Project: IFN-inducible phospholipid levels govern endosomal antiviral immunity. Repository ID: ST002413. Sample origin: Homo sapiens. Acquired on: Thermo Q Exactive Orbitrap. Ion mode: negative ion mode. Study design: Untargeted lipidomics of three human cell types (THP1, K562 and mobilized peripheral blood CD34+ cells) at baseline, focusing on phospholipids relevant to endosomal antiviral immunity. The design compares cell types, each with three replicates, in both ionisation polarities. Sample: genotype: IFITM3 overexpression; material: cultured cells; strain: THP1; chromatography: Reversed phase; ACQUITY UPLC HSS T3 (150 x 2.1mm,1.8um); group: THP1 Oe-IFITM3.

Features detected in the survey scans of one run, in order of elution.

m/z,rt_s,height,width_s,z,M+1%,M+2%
918.5527,722,1.6e4,10,-,-,-
393.2866,722,1.3e4,8,-,-,-
867.5543,723,7.3e4,25,1,42,-
790.5383,723,4.6e4,8,-,-,-
814.5193,723,3.5e4,11,1,72,-
788.5218,723,2.4e4,6,-,-,-
840.5359,723,2.4e4,25,-,-,-
727.6244,723,1.6e4,8,-,-,-
697.3860,723,1.3e4,29,-,-,-
265.0123,723,1.1e4,10,-,-,-
835.6230,724,8.0e4,41,-,-,-
849.5909,724,5.9e4,17,-,-,-
792.5588,724,4.7e4,24,1,46,-
445.3556,724,4.5e4,153,-,-,-
799.6083,724,2.2e4,48,-,-,-
411.1669,724,1.7e4,42,-,-,-
219.8757,724,1.5e4,24,-,-,-
619.4640,724,1.5e4,11,-,-,-
792.6145,726,5.6e4,74,1,52,-
799.4921,726,3.1e4,8,-,-,-
760.5129,726,2.9e4,39,-,-,-
804.4840,726,2.4e4,7,-,-,-
886.6570,726,2.1e4,66,-,-,-
775.6075,726,2.1e4,28,-,-,-
818.5028,726,2.1e4,6,-,-,-
158.9387,726,1.4e4,22,-,-,-
845.6826,727,5.3e4,56,1,57,-
821.4741,727,4.2e4,8,-,-,-
766.5098,727,1.4e4,10,-,-,-
847.4893,729,4.1e4,13,1,44,-
825.5078,729,4.0e4,14,1,43,-
686.4798,729,3.8e4,18,1,44,-
830.4966,729,3.6e4,10,1,56,-
844.5143,729,2.9e4,13,1,54,-
293.1808,729,2.0e4,198,-,-,-
316.8915,729,1.8e4,14,-,-,-
900.6355,729,1.8e4,48,-,-,-
791.5215,730,5.8e4,27,-,-,-
270.2530,730,1.8e4,71,-,-,-
236.0970,730,1.4e4,21,-,-,-
820.6420,731,7.0e4,117,-,-,-
745.4850,731,4.1e4,20,-,-,-
774.6044,731,3.9e4,32,-,-,-
195.8553,731,3.6e4,152,-,-,-
742.5792,731,3.6e4,55,1,52,-
807.6318,731,2.9e4,227,-,-,-
875.6070,731,1.8e4,14,-,-,-
174.8286,731,1.7e4,28,-,-,-
283.1387,731,1.4e4,18,-,-,-
555.2227,733,2.9e4,178,-,-,-
743.5457,733,2.3e4,83,-,-,-
567.3930,733,1.6e4,73,-,-,-
233.1553,733,1.4e4,52,-,-,-
917.6161,734,2.5e4,17,1,63,-
309.1543,734,2.4e4,269,-,-,-
817.5764,734,1.3e4,17,-,-,-
732.4986,736,6.8e4,15,-,-,-
150.0668,736,5.3e4,31,-,-,-
833.6524,736,5.3e4,39,-,-,-
153.1029,736,3.8e4,59,-,-,-
790.5190,736,3.3e4,18,-,-,-
639.4872,736,3.0e4,11,-,-,-
164.0826,736,2.8e4,109,-,-,-
794.5732,736,2.6e4,31,-,-,-
190.0986,736,1.8e4,31,-,-,-
770.5387,736,1.7e4,18,-,-,-
368.2432,736,1.6e4,17,-,-,-
717.5319,736,1.4e4,10,-,-,-
900.5944,736,1.3e4,17,-,-,-
691.5400,737,3.6e4,150,-,-,-
341.2075,737,2.5e4,263,-,-,-
797.5565,737,2.3e4,45,-,-,-
483.3291,737,1.8e4,126,-,-,-
411.0957,737,1.3e4,28,-,-,-
876.5795,738,9.0e4,18,-,-,-
694.4839,738,7.3e4,17,1,41,-
860.6424,738,2.9e4,40,1,70,-
792.5237,738,2.7e4,29,-,-,-
893.5715,738,2.1e4,14,-,-,-
876.6724,738,1.7e4,48,-,-,-
902.5184,738,1.5e4,10,-,-,-
353.2173,738,1.3e4,24,-,-,-
297.2810,738,1.1e4,10,-,-,-
654.5822,740,4.5e4,10,1,39,-
733.5039,740,2.7e4,15,-,-,-
741.5284,740,1.5e4,18,-,-,-
782.5729,740,1.5e4,41,-,-,-
856.6084,740,1.2e4,6,-,-,-
383.1452,740,1.1e4,10,-,-,-
268.1929,740,1.1e4,11,-,-,-
170.8330,741,7.6e4,165,-,-,-
637.5921,741,2.5e4,10,-,-,-
669.5703,741,1.7e4,8,-,-,-
665.3591,741,1.6e4,14,-,-,-
760.6219,741,1.3e4,11,-,-,-
240.9704,741,1.3e4,17,-,-,-
561.2252,741,1.3e4,11,-,-,-
606.4515,741,1.1e4,7,-,-,-
882.5495,743,3.8e4,21,1,53,-
845.5627,743,1.9e4,29,-,-,-
